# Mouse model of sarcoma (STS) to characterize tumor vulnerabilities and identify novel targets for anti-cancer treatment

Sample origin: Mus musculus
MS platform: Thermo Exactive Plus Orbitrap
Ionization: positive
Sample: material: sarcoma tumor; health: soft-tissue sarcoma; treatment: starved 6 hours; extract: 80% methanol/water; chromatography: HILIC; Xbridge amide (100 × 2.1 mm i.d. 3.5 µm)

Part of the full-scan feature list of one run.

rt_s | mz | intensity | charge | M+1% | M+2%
511 | 134.118 | 6.1e5 | 1 | 6 | -
517 | 98.975 | 1.6e6 | - | - | -
520 | 242.642 | 7.2e5 | 2 | 21 | -
522 | 124.025 | 5.7e5 | - | - | -
527 | 142.035 | 1.6e6 | 1 | 4 | 15
527 | 98.975 | 1.6e6 | 1 | 3 | -
527 | 165.051 | 7.1e5 | - | - | -
533 | 222.029 | 6.9e5 | 1 | 5 | 7
535 | 96.927 | 1.8e6 | - | - | -
535 | 174.896 | 7.0e5 | - | - | -
535 | 314.788 | 5.5e5 | - | - | -
536 | 176.876 | 5.4e7 | 1 | 1 | 21
536 | 94.930 | 1.2e7 | - | - | -
536 | 212.852 | 1.7e6 | - | - | -
536 | 428.796 | 5.8e5 | - | - | -
538 | 290.884 | 9.1e6 | - | - | -
538 | 192.907 | 3.0e6 | 1 | 2 | -
538 | 136.946 | 8.0e5 | - | - | -
538 | 122.925 | 7.7e5 | - | - | -
538 | 318.919 | 5.8e5 | - | - | -
538 | 138.944 | 5.6e5 | - | - | -
540 | 724.803 | 3.7e6 | 1 | 16 | 57
540 | 862.715 | 1.4e6 | 1 | 25 | 68
540 | 84.911 | 1.1e6 | - | - | -
540 | 514.833 | 6.0e5 | 1 | 14 | 44
540 | 612.810 | 5.4e5 | - | - | -
541 | 136.940 | 1.2e8 | 1 | 3 | 15
541 | 332.894 | 9.8e7 | 1 | 7 | 28
541 | 234.917 | 8.0e7 | 1 | 4 | 22
541 | 528.849 | 2.1e7 | 1 | 11 | 40
541 | 430.871 | 1.7e7 | 1 | 9 | 34
541 | 626.826 | 1.6e7 | 1 | 13 | 48
541 | 372.830 | 5.8e6 | - | - | -
541 | 470.807 | 4.2e6 | 1 | 9 | 45
541 | 666.761 | 3.4e6 | 1 | 21 | 58
541 | 336.890 | 3.0e6 | 1 | 8 | 5
541 | 316.921 | 2.7e6 | 1 | 8 | -
541 | 568.784 | 2.6e6 | 1 | 14 | 50
541 | 764.737 | 2.3e6 | 1 | 25 | 60
541 | 318.879 | 1.8e6 | - | - | -
541 | 486.838 | 1.7e6 | 1 | 9 | 49
541 | 532.846 | 1.6e6 | 1 | 11 | 8
541 | 630.823 | 1.4e6 | 1 | 16 | 13
541 | 822.780 | 1.3e6 | 1 | 21 | 68
541 | 238.914 | 1.2e6 | 1 | 5 | -
541 | 414.898 | 1.2e6 | 1 | 10 | -
541 | 584.815 | 1.1e6 | 1 | 12 | 61
541 | 220.902 | 8.7e5 | - | - | -
541 | 434.867 | 8.4e5 | 1 | 11 | -
541 | 530.828 | 8.0e5 | 1 | 11 | -
541 | 512.875 | 7.7e5 | 1 | 18 | -
541 | 334.875 | 7.4e5 | - | - | -
541 | 140.937 | 6.9e5 | - | - | -
541 | 610.851 | 6.7e5 | 1 | 16 | 49
541 | 728.800 | 6.0e5 | 1 | 14 | 13
542 | 292.882 | 2.6e6 | 1 | 6 | 10
542 | 374.827 | 2.1e6 | 1 | 6 | 15
542 | 194.905 | 6.6e5 | - | - | -
543 | 628.804 | 1.2e6 | 1 | 13 | 54
544 | 274.853 | 9.1e5 | - | - | -
544 | 180.872 | 8.1e5 | - | - | -
544 | 472.786 | 5.5e5 | 1 | 6 | 47
546 | 330.819 | 1.1e6 | 1 | 5 | -
547 | 96.928 | 1.9e6 | - | - | -
547 | 96.925 | 1.2e6 | - | - | -
549 | 314.788 | 7.2e5 | - | - | -
552 | 94.930 | 9.8e6 | - | - | -
553 | 156.042 | 1.9e6 | 1 | 5 | 7
553 | 142.035 | 7.9e5 | 1 | 11 | 15
554 | 160.902 | 8.5e6 | - | - | -
554 | 162.900 | 1.3e6 | - | - | -
554 | 104.992 | 1.2e6 | - | - | -
555 | 218.943 | 3.1e6 | 1 | 5 | 14
555 | 78.956 | 1.5e6 | - | - | -
555 | 258.936 | 7.6e5 | - | - | -
556 | 144.928 | 1.6e7 | 1 | 1 | 7
556 | 202.970 | 7.5e6 | 1 | 4 | 7
556 | 120.966 | 4.1e6 | 1 | 3 | 7
556 | 242.962 | 3.7e6 | 1 | 4 | 10
556 | 300.947 | 3.5e6 | 1 | 7 | 14
556 | 382.950 | 1.5e6 | 1 | 8 | 10
556 | 266.923 | 1.3e6 | - | - | -
556 | 324.908 | 8.3e5 | - | - | -
556 | 464.953 | 8.3e5 | 1 | 10 | 13
556 | 250.892 | 7.2e5 | - | - | -
556 | 348.926 | 6.6e5 | - | - | -
556 | 180.904 | 5.7e5 | - | - | -
558 | 284.973 | 1.9e7 | 1 | 6 | 6
558 | 308.934 | 3.5e6 | 1 | 5 | 5
558 | 390.937 | 1.4e6 | 1 | 9 | 6
558 | 472.940 | 9.7e5 | 1 | 9 | 6
559 | 366.976 | 4.9e6 | 1 | 9 | 7
559 | 448.979 | 3.2e6 | 1 | 11 | 7
559 | 530.982 | 1.8e6 | 1 | 11 | 6
559 | 554.943 | 7.1e5 | 1 | 18 | -
559 | 612.985 | 7.0e5 | 1 | 15 | 10
560 | 268.999 | 8.9e7 | 1 | 7 | 1
560 | 104.992 | 6.9e7 | 1 | 2 | -
560 | 186.996 | 4.4e7 | 1 | 5 | 1
560 | 351.002 | 1.8e7 | 1 | 9 | 2
560 | 433.005 | 1.4e7 | 1 | 12 | 2
560 | 292.960 | 1.4e7 | 1 | 6 | 1
560 | 226.988 | 1.3e7 | 1 | 4 | 11
560 | 515.008 | 7.4e6 | 1 | 13 | 3
560 | 374.963 | 6.7e6 | 1 | 8 | 2
560 | 456.966 | 5.0e6 | 1 | 10 | 2
560 | 538.970 | 3.3e6 | 1 | 13 | 4
560 | 597.011 | 3.2e6 | 1 | 15 | 5
560 | 332.953 | 2.4e6 | 1 | 6 | -
560 | 620.972 | 2.0e6 | 1 | 15 | 3
560 | 254.983 | 1.8e6 | 1 | 5 | -
560 | 398.924 | 1.6e6 | 1 | 7 | -
560 | 679.014 | 1.4e6 | 1 | 20 | -
560 | 144.985 | 1.3e6 | - | - | -
560 | 702.975 | 1.2e6 | 1 | 15 | -
560 | 480.927 | 1.2e6 | 1 | 10 | -
560 | 562.930 | 1.1e6 | 1 | 15 | -
560 | 496.959 | 9.8e5 | 1 | 48 | 10
560 | 644.934 | 7.7e5 | 1 | 16 | -
560 | 546.957 | 7.3e5 | 1 | 13 | 9
560 | 761.017 | 7.1e5 | 1 | 18 | -
560 | 784.978 | 6.8e5 | 1 | 22 | -
560 | 344.985 | 5.5e5 | 1 | 9 | -
561 | 128.954 | 4.4e7 | 1 | 1 | 1
561 | 250.949 | 3.8e6 | 1 | 4 | -
561 | 164.930 | 1.4e6 | - | - | -
561 | 414.956 | 1.1e6 | 1 | 9 | 8
561 | 210.957 | 5.5e5 | - | - | -
565 | 262.982 | 7.3e5 | - | - | -
565 | 247.004 | 6.0e5 | - | - | -
566 | 274.910 | 8.5e5 | - | - | -
566 | 142.948 | 7.0e5 | - | - | -
567 | 168.946 | 5.7e5 | - | - | -
568 | 140.068 | 7.4e5 | 1 | 5 | -
569 | 95.060 | 3.0e6 | - | - | -
571 | 112.087 | 1.6e7 | - | - | -
571 | 72.081 | 6.5e5 | 1 | 5 | -
571 | 124.025 | 5.9e5 | - | - | -
574 | 95.060 | 8.3e6 | - | - | -
574 | 98.975 | 1.5e6 | - | - | -
574 | 124.024 | 5.9e5 | - | - | -
576 | 112.087 | 1.8e7 | - | - | -
576 | 83.060 | 6.8e5 | - | - | -
580 | 113.090 | 1.0e6 | 1 | 2 | -
583 | 95.060 | 7.6e6 | 1 | 6 | -
584 | 112.087 | 1.6e7 | 1 | 0 | -
584 | 98.975 | 1.9e6 | - | - | -
584 | 140.002 | 8.7e5 | - | - | -
584 | 124.025 | 7.2e5 | - | - | -
604 | 156.077 | 6.0e5 | - | - | -
606 | 98.975 | 1.7e6 | - | - | -
620 | 72.081 | 6.2e5 | - | - | -
624 | 246.182 | 5.5e6 | 1 | 11 | 1
626 | 124.025 | 7.0e5 | - | - | -
627 | 179.129 | 9.0e6 | 2 | 19 | -
629 | 357.250 | 6.9e6 | 1 | 18 | 2
629 | 203.151 | 1.4e6 | 1 | 8 | -
630 | 98.975 | 1.9e6 | - | - | -
633 | 84.081 | 8.4e5 | - | - | -
634 | 161.129 | 8.5e5 | 1 | 7 | -
637 | 147.113 | 4.3e6 | 1 | 7 | -
637 | 130.087 | 3.0e6 | 1 | 7 | 1
637 | 84.081 | 1.2e6 | 1 | 5 | -
637 | 133.097 | 5.5e5 | 1 | 6 | 2
639 | 189.160 | 7.8e6 | 1 | 10 | -
639 | 132.077 | 2.5e6 | 1 | 4 | -
639 | 124.025 | 7.7e5 | - | - | -
639 | 72.081 | 7.1e5 | 1 | 6 | -
643 | 175.119 | 1.4e7 | 1 | 7 | -
653 | 123.055 | 6.7e5 | - | - | -
664 | 98.976 | 1.4e6 | - | - | -
669 | 88.076 | 6.7e5 | - | - | -
673 | 98.976 | 1.7e6 | - | - | -
673 | 124.025 | 8.5e5 | - | - | -
683 | 98.976 | 1.5e6 | - | - | -
692 | 88.076 | 5.9e5 | - | - | -
706 | 98.975 | 1.4e6 | - | - | -
714 | 124.025 | 8.6e5 | - | - | -
725 | 98.976 | 1.3e6 | - | - | -
730 | 124.025 | 8.9e5 | - | - | -
735 | 124.025 | 8.6e5 | - | - | -
